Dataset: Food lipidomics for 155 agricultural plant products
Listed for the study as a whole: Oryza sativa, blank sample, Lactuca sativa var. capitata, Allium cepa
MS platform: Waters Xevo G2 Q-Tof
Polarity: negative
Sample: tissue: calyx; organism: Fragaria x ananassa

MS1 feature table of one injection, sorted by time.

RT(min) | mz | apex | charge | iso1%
12.11 | 146.964 | 3.8e2 | - | -
12.11 | 144.880 | 3.6e2 | - | -
12.11 | 257.817 | 3.5e2 | - | -
12.12 | 101.935 | 1.1e2 | - | -
12.13 | 322.713 | 3.2e2 | - | -
12.13 | 115.922 | 1.4e2 | - | -
12.13 | 146.966 | 3.4e2 | - | -
12.13 | 195.811 | 2.2e2 | - | -
12.14 | 219.845 | 2.0e2 | - | -
12.14 | 123.059 | 1.3e2 | - | -
12.15 | 146.882 | 1.2e2 | - | -
12.15 | 320.715 | 4.5e2 | - | -
12.16 | 133.015 | 2.3e2 | - | -
12.16 | 199.807 | 1.8e2 | - | -
12.17 | 219.846 | 3.2e2 | - | -
12.18 | 197.805 | 4.0e2 | - | -
12.18 | 261.890 | 1.8e2 | - | -
12.18 | 221.844 | 1.3e2 | - | -
12.18 | 160.842 | 1.2e2 | - | -
12.18 | 299.203 | 5.2e2 | - | -
12.18 | 195.811 | 2.3e2 | - | -
12.18 | 691.432 | 2.2e2 | 1 | 48
12.18 | 109.041 | 5.1e2 | - | -
12.18 | 318.713 | 1.5e2 | - | -
12.18 | 127.050 | 1.3e2 | - | -
12.19 | 123.058 | 3.4e2 | - | -
12.19 | 109.036 | 4.0e2 | - | -
12.20 | 171.947 | 1.4e2 | - | -
12.20 | 146.964 | 5.0e2 | - | -
12.21 | 320.720 | 3.9e2 | - | -
12.21 | 257.822 | 2.6e2 | - | -
12.21 | 319.225 | 1.9e2 | - | -
12.21 | 255.827 | 1.1e2 | - | -
12.21 | 142.882 | 3.6e2 | - | -
12.22 | 669.446 | 2.0e2 | - | -
12.22 | 119.947 | 1.8e2 | - | -
12.22 | 130.040 | 1.5e2 | - | -
12.22 | 318.725 | 1.0e2 | - | -
12.23 | 144.882 | 5.5e2 | - | -
12.23 | 286.752 | 1.7e2 | - | -
12.23 | 121.038 | 1.6e2 | - | -
12.24 | 322.715 | 4.5e2 | - | -
12.24 | 195.814 | 4.2e2 | - | -
12.24 | 691.421 | 3.4e2 | - | -
12.24 | 187.938 | 2.3e2 | - | -
12.24 | 134.039 | 2.2e2 | - | -
12.24 | 693.446 | 2.0e2 | - | -
12.24 | 157.930 | 1.6e2 | - | -
12.25 | 148.050 | 2.0e2 | - | -
12.25 | 697.479 | 1.9e2 | - | -
12.25 | 692.443 | 1.6e2 | - | -
12.25 | 320.721 | 3.0e2 | - | -
12.25 | 107.028 | 2.2e2 | - | -
12.26 | 127.050 | 1.4e2 | - | -
12.26 | 318.720 | 1.7e2 | - | -
12.26 | 134.896 | 1.1e2 | - | -
12.27 | 139.005 | 2.4e2 | - | -
12.27 | 101.934 | 1.6e2 | - | -
12.28 | 324.713 | 1.6e2 | - | -
12.29 | 109.040 | 5.4e2 | - | -
12.30 | 187.939 | 1.7e2 | - | -
12.30 | 245.901 | 1.8e2 | - | -
12.30 | 231.930 | 1.1e2 | - | -
12.31 | 221.839 | 2.1e2 | - | -
12.31 | 293.173 | 1.0e2 | - | -
12.31 | 159.893 | 1.6e2 | - | -
12.31 | 357.880 | 1.0e2 | - | -
12.32 | 146.880 | 1.4e2 | - | -
12.32 | 123.054 | 2.5e2 | - | -
12.32 | 136.053 | 1.1e2 | - | -
12.33 | 107.026 | 2.4e2 | - | -
12.33 | 299.202 | 6.1e2 | - | -
12.34 | 197.810 | 5.0e2 | - | -
12.34 | 320.714 | 4.3e2 | - | -
12.34 | 669.448 | 2.9e2 | - | -
12.34 | 318.719 | 2.3e2 | - | -
12.35 | 146.967 | 3.5e2 | - | -
12.35 | 195.811 | 2.7e2 | - | -
12.35 | 485.286 | 1.6e2 | - | -
12.35 | 130.992 | 1.1e2 | - | -
12.36 | 691.442 | 1.5e2 | - | -
12.36 | 133.009 | 1.1e2 | - | -
12.38 | 144.883 | 3.3e2 | - | -
12.38 | 157.932 | 1.3e2 | - | -
12.38 | 142.880 | 3.4e2 | - | -
12.38 | 322.716 | 2.8e2 | - | -
12.38 | 139.001 | 2.5e2 | - | -
12.38 | 160.844 | 1.8e2 | - | -
12.39 | 133.018 | 1.7e2 | - | -
12.39 | 109.041 | 6.0e2 | - | -
12.39 | 137.032 | 2.8e2 | - | -
12.39 | 162.894 | 1.3e2 | - | -
12.40 | 195.807 | 5.7e2 | - | -
12.40 | 209.955 | 1.6e2 | - | -
12.40 | 320.719 | 2.3e2 | - | -
12.41 | 124.054 | 5.1e2 | - | -
12.41 | 694.460 | 1.7e2 | - | -
12.41 | 691.434 | 1.5e2 | - | -
12.41 | 318.710 | 2.0e2 | - | -
12.41 | 134.036 | 1.7e2 | - | -
12.42 | 158.976 | 5.8e2 | - | -
12.42 | 693.438 | 3.3e2 | - | -
12.42 | 257.817 | 2.1e2 | - | -
12.43 | 197.808 | 3.0e2 | - | -
12.43 | 137.024 | 1.5e2 | - | -
12.44 | 219.843 | 5.0e2 | - | -
12.44 | 324.717 | 3.3e2 | - | -
12.44 | 697.472 | 1.4e2 | - | -
12.44 | 399.922 | 1.6e2 | - | -
12.45 | 320.714 | 4.1e2 | - | -
12.45 | 322.711 | 3.2e2 | - | -
12.45 | 195.811 | 3.7e2 | - | -
12.45 | 121.043 | 1.7e2 | - | -
12.46 | 133.012 | 1.8e2 | - | -
12.46 | 671.474 | 1.4e2 | - | -
12.46 | 142.882 | 2.9e2 | - | -
12.46 | 671.462 | 2.8e2 | - | -
12.46 | 300.203 | 2.4e2 | - | -
12.47 | 138.022 | 1.3e2 | - | -
12.47 | 197.809 | 2.6e2 | - | -
12.48 | 109.040 | 4.7e2 | - | -
12.48 | 428.628 | 1.7e2 | - | -
12.49 | 691.444 | 1.8e2 | - | -
12.49 | 243.898 | 1.8e2 | - | -
12.49 | 199.807 | 1.7e2 | - | -
12.50 | 107.027 | 2.2e2 | - | -
12.50 | 226.895 | 1.5e2 | - | -
12.50 | 219.846 | 4.5e2 | - | -
12.50 | 139.006 | 2.0e2 | - | -
12.51 | 320.720 | 3.7e2 | - | -
12.51 | 187.944 | 1.8e2 | - | -
12.51 | 197.805 | 4.1e2 | - | -
12.51 | 318.718 | 1.3e2 | - | -
12.51 | 669.447 | 2.0e2 | - | -
12.52 | 182.837 | 2.2e2 | - | -
12.52 | 693.441 | 1.6e2 | - | -
12.53 | 299.201 | 6.5e2 | - | -
12.53 | 123.058 | 2.0e2 | - | -
12.54 | 130.043 | 1.5e2 | - | -
12.54 | 146.878 | 1.3e2 | - | -
12.54 | 120.056 | 1.3e2 | - | -
12.54 | 133.013 | 1.3e2 | - | -
12.54 | 696.467 | 1.6e2 | - | -
12.55 | 221.841 | 2.2e2 | - | -
12.55 | 693.456 | 1.6e2 | - | -
12.55 | 322.712 | 3.5e2 | - | -
12.56 | 691.436 | 1.8e2 | - | -
12.56 | 110.046 | 1.5e2 | - | -
12.56 | 121.038 | 1.5e2 | - | -
12.56 | 669.458 | 2.4e2 | - | -
12.57 | 237.870 | 1.6e2 | - | -
12.57 | 144.882 | 3.2e2 | - | -
12.58 | 174.859 | 2.1e2 | - | -
12.58 | 219.840 | 2.1e2 | - | -
12.59 | 322.716 | 3.8e2 | - | -
12.59 | 107.024 | 2.0e2 | - | -
12.59 | 671.448 | 1.6e2 | - | -
12.60 | 148.053 | 1.1e2 | - | -
12.61 | 124.050 | 2.8e2 | - | -
12.61 | 142.878 | 1.7e2 | - | -
12.61 | 123.056 | 3.0e2 | - | -
12.62 | 320.718 | 5.0e2 | - | -
12.62 | 142.889 | 1.9e2 | - | -
12.62 | 146.035 | 1.1e2 | - | -
12.62 | 197.807 | 3.1e2 | - | -
12.62 | 106.039 | 2.7e2 | - | -
12.62 | 697.470 | 2.2e2 | - | -
12.63 | 182.839 | 4.4e2 | - | -
12.63 | 299.200 | 3.8e2 | - | -
12.63 | 133.016 | 2.4e2 | - | -
12.63 | 187.942 | 2.1e2 | - | -
12.63 | 693.443 | 2.4e2 | - | -
12.64 | 139.007 | 2.6e2 | - | -
12.64 | 226.897 | 1.1e2 | - | -
12.66 | 142.880 | 3.4e2 | - | -
12.66 | 187.938 | 1.9e2 | - | -
12.66 | 671.473 | 3.5e2 | - | -
12.66 | 107.028 | 1.6e2 | - | -
12.66 | 130.994 | 1.6e2 | - | -
12.66 | 162.891 | 2.0e2 | - | -
12.66 | 159.984 | 1.3e2 | - | -
12.67 | 322.714 | 4.5e2 | - | -
12.67 | 669.459 | 4.4e2 | - | -
12.67 | 142.886 | 1.1e2 | - | -
12.68 | 137.024 | 1.1e2 | - | -
12.68 | 243.896 | 5.3e2 | - | -
12.68 | 320.715 | 3.6e2 | - | -
12.69 | 695.463 | 3.6e2 | 1 | 47
12.70 | 144.880 | 6.9e2 | - | -
12.70 | 693.462 | 2.6e2 | - | -
12.70 | 670.457 | 2.1e2 | - | -
12.71 | 106.040 | 1.6e2 | - | -
12.71 | 691.437 | 3.3e2 | 1 | 29
12.71 | 162.841 | 1.5e2 | - | -
12.72 | 318.720 | 2.7e2 | - | -
12.73 | 669.447 | 4.7e2 | - | -
12.73 | 697.479 | 3.3e2 | - | -
12.73 | 691.426 | 2.6e2 | 1 | 35
12.73 | 148.047 | 1.8e2 | - | -
12.74 | 146.964 | 4.4e2 | - | -
12.74 | 133.015 | 4.8e2 | - | -
12.74 | 136.049 | 2.3e2 | - | -
12.74 | 231.923 | 1.7e2 | - | -
12.74 | 447.059 | 1.5e2 | - | -
12.75 | 693.449 | 3.5e2 | - | -
12.76 | 124.053 | 1.1e2 | - | -
12.76 | 137.031 | 2.5e2 | - | -
12.76 | 257.821 | 1.9e2 | - | -
12.76 | 219.841 | 3.7e2 | - | -
12.76 | 699.489 | 1.3e2 | - | -
12.77 | 148.052 | 1.4e2 | - | -
12.78 | 158.978 | 2.5e2 | - | -
12.78 | 142.882 | 2.3e2 | - | -
12.78 | 697.484 | 2.2e2 | - | -
12.80 | 109.041 | 5.2e2 | - | -
12.80 | 324.714 | 4.5e2 | - | -
12.80 | 136.054 | 2.1e2 | - | -
12.80 | 123.056 | 1.2e2 | - | -
12.81 | 134.033 | 2.0e2 | - | -
12.81 | 694.460 | 1.8e2 | - | -
12.81 | 121.037 | 1.1e2 | - | -
12.81 | 693.450 | 2.4e2 | - | -
12.81 | 115.005 | 1.3e2 | - | -
12.81 | 133.012 | 1.2e2 | - | -
12.82 | 144.922 | 2.2e2 | - | -
12.82 | 219.843 | 5.0e2 | - | -
12.83 | 320.717 | 4.8e2 | - | -
12.83 | 146.964 | 3.0e2 | - | -
12.83 | 261.890 | 1.5e2 | - | -
12.84 | 100.931 | 4.7e2 | - | -
12.84 | 158.976 | 3.5e2 | - | -
12.85 | 695.476 | 4.4e2 | - | -
12.85 | 669.453 | 4.1e2 | - | -
12.85 | 146.879 | 1.4e2 | - | -
12.86 | 322.716 | 4.3e2 | - | -
12.86 | 144.883 | 2.5e2 | - | -
12.86 | 255.817 | 1.9e2 | - | -
12.87 | 670.449 | 2.3e2 | - | -
12.87 | 243.901 | 2.0e2 | - | -
12.88 | 693.447 | 3.0e2 | - | -
12.88 | 261.896 | 1.2e2 | - | -
12.89 | 130.965 | 1.1e2 | - | -
12.90 | 189.859 | 3.1e2 | - | -
12.90 | 695.461 | 1.9e2 | - | -
12.90 | 141.870 | 1.7e2 | - | -
12.91 | 106.039 | 3.1e2 | - | -
12.91 | 144.877 | 3.0e2 | - | -
12.91 | 324.714 | 2.4e2 | - | -
12.91 | 142.881 | 2.3e2 | - | -
12.92 | 221.842 | 4.6e2 | - | -
12.93 | 693.457 | 4.8e2 | - | -
12.94 | 100.931 | 2.6e2 | - | -
12.94 | 174.957 | 4.6e2 | - | -
12.94 | 322.712 | 4.3e2 | - | -
12.94 | 146.966 | 4.1e2 | - | -
12.94 | 219.844 | 4.1e2 | - | -
12.96 | 221.840 | 3.9e2 | - | -
12.96 | 121.041 | 2.2e2 | - | -
12.97 | 182.836 | 1.6e2 | - | -
12.97 | 144.880 | 2.2e2 | - | -
12.97 | 137.033 | 1.2e2 | - | -
12.97 | 143.866 | 1.0e2 | - | -
12.98 | 219.847 | 3.2e2 | - | -
12.98 | 304.911 | 1.4e2 | - | -
12.98 | 142.883 | 2.8e2 | - | -
12.98 | 321.897 | 1.5e2 | - | -
12.99 | 210.946 | 1.1e2 | - | -
12.99 | 188.976 | 1.5e2 | - | -
13.00 | 133.015 | 1.6e2 | - | -
13.00 | 182.839 | 1.4e2 | - | -
13.00 | 322.714 | 3.7e2 | - | -
13.00 | 320.712 | 3.7e2 | - | -
13.00 | 136.051 | 1.8e2 | - | -
13.01 | 107.023 | 4.0e2 | - | -
13.01 | 691.425 | 2.5e2 | - | -
13.01 | 106.042 | 2.0e2 | - | -
13.01 | 670.452 | 1.3e2 | - | -
13.02 | 100.934 | 4.6e2 | - | -
13.02 | 669.436 | 1.4e2 | - | -
13.02 | 109.040 | 5.2e2 | - | -
13.02 | 322.718 | 3.7e2 | - | -
13.03 | 221.844 | 4.0e2 | - | -
13.03 | 148.049 | 1.5e2 | - | -
13.04 | 219.841 | 3.9e2 | - | -
13.05 | 158.974 | 1.8e2 | - | -
13.05 | 174.954 | 6.2e2 | - | -
13.05 | 121.040 | 1.6e2 | - | -
13.06 | 320.720 | 4.6e2 | - | -
13.06 | 130.046 | 1.7e2 | - | -
13.07 | 159.891 | 2.2e2 | - | -
13.07 | 109.037 | 4.6e2 | - | -
13.07 | 160.839 | 2.0e2 | - | -
13.08 | 221.841 | 3.7e2 | - | -
13.08 | 142.884 | 2.9e2 | - | -
13.08 | 160.842 | 2.9e2 | - | -
13.09 | 320.714 | 2.9e2 | - | -
13.09 | 322.711 | 2.0e2 | - | -
13.09 | 191.949 | 1.1e2 | - | -
13.10 | 324.716 | 1.8e2 | - | -
13.10 | 164.835 | 1.4e2 | - | -
13.10 | 137.007 | 1.2e2 | - | -
13.10 | 219.845 | 4.3e2 | - | -
13.10 | 130.968 | 2.2e2 | - | -
13.11 | 144.877 | 1.8e2 | - | -
13.12 | 130.043 | 1.4e2 | - | -
13.12 | 142.880 | 1.2e2 | - | -
13.12 | 174.952 | 6.1e2 | - | -
13.12 | 321.906 | 1.2e2 | - | -
13.13 | 304.915 | 1.8e2 | - | -
13.13 | 146.963 | 4.8e2 | - | -
13.13 | 669.444 | 1.5e2 | - | -
13.14 | 320.717 | 5.9e2 | - | -
13.14 | 174.956 | 5.5e2 | - | -
13.14 | 189.855 | 1.5e2 | - | -
13.14 | 160.839 | 2.9e2 | - | -
13.15 | 322.712 | 4.1e2 | - | -
13.15 | 132.867 | 2.2e2 | - | -
13.15 | 221.845 | 1.7e2 | - | -
13.15 | 136.053 | 2.6e2 | - | -
13.15 | 143.865 | 1.2e2 | - | -
13.16 | 324.717 | 3.8e2 | - | -
13.18 | 160.844 | 3.0e2 | - | -
13.18 | 189.861 | 2.7e2 | - | -
13.18 | 187.856 | 2.0e2 | - | -
13.18 | 123.054 | 1.3e2 | - | -
13.18 | 148.049 | 1.1e2 | - | -
13.19 | 214.883 | 1.8e2 | - | -
13.19 | 107.024 | 1.6e2 | - | -
13.20 | 320.715 | 4.6e2 | - | -
13.20 | 132.866 | 2.6e2 | - | -
13.20 | 130.042 | 1.3e2 | - | -
13.20 | 141.867 | 1.1e2 | - | -
13.20 | 219.850 | 3.5e2 | - | -
13.21 | 322.715 | 5.4e2 | - | -
13.21 | 134.864 | 3.7e2 | - | -
13.21 | 123.056 | 2.2e2 | - | -
13.21 | 167.879 | 1.1e2 | - | -
13.22 | 142.880 | 3.7e2 | - | -
13.22 | 130.966 | 2.1e2 | - | -
13.22 | 162.843 | 1.6e2 | - | -
13.23 | 162.837 | 3.1e2 | - | -
13.23 | 146.965 | 1.9e2 | - | -
13.23 | 137.009 | 1.4e2 | - | -
13.24 | 144.880 | 1.9e2 | - | -
13.24 | 134.033 | 1.4e2 | - | -
13.25 | 160.845 | 2.2e2 | - | -
13.25 | 182.922 | 1.5e2 | - | -
13.25 | 146.938 | 1.2e2 | - | -
13.25 | 261.901 | 1.6e2 | - | -
13.26 | 322.709 | 3.8e2 | - | -
13.27 | 210.948 | 2.8e2 | - | -
13.28 | 289.071 | 1.6e2 | - | -
13.29 | 320.712 | 5.1e2 | - | -
13.29 | 322.725 | 3.5e2 | - | -
13.29 | 187.860 | 3.0e2 | - | -
13.29 | 133.014 | 1.8e2 | - | -
13.30 | 162.840 | 2.1e2 | - | -
13.31 | 142.880 | 2.6e2 | - | -
13.31 | 148.050 | 2.0e2 | - | -
13.31 | 106.041 | 1.2e2 | - | -
13.31 | 341.043 | 3.2e2 | - | -
13.31 | 136.858 | 1.1e2 | - | -
13.32 | 107.023 | 4.2e2 | - | -
13.32 | 219.842 | 4.5e2 | - | -
13.33 | 123.055 | 1.4e2 | - | -
13.33 | 109.042 | 5.1e2 | - | -
13.33 | 130.039 | 3.6e2 | - | -
13.33 | 214.880 | 1.6e2 | - | -
13.34 | 160.843 | 1.2e2 | - | -
13.34 | 210.951 | 3.4e2 | - | -
13.35 | 320.720 | 4.0e2 | - | -
13.35 | 261.890 | 2.3e2 | - | -
13.35 | 195.817 | 1.6e2 | - | -
13.35 | 109.037 | 3.6e2 | - | -
13.35 | 141.865 | 2.8e2 | - | -
13.35 | 102.946 | 2.0e2 | - | -
13.36 | 174.960 | 2.7e2 | - | -
13.36 | 257.818 | 1.9e2 | - | -
13.37 | 121.040 | 2.6e2 | - | -
13.37 | 278.738 | 2.4e2 | - | -
13.37 | 219.846 | 6.6e2 | - | -
13.37 | 132.868 | 4.5e2 | - | -
13.37 | 134.863 | 4.5e2 | - | -
13.37 | 182.922 | 3.2e2 | - | -
13.37 | 136.861 | 2.2e2 | - | -
13.37 | 133.014 | 1.4e2 | - | -
13.38 | 187.865 | 2.4e2 | - | -
13.38 | 324.709 | 2.2e2 | - | -
13.38 | 206.971 | 1.5e2 | - | -
13.38 | 146.964 | 1.3e2 | - | -
13.39 | 180.923 | 3.3e2 | - | -
13.39 | 174.955 | 2.8e2 | - | -
13.40 | 133.016 | 1.4e2 | - | -
13.41 | 119.024 | 1.1e2 | - | -
13.41 | 178.976 | 2.0e2 | - | -
13.42 | 141.872 | 3.4e2 | - | -
13.42 | 121.042 | 1.8e2 | - | -
13.44 | 107.026 | 2.4e2 | - | -
13.44 | 210.953 | 2.2e2 | - | -
13.44 | 123.059 | 1.0e2 | - | -
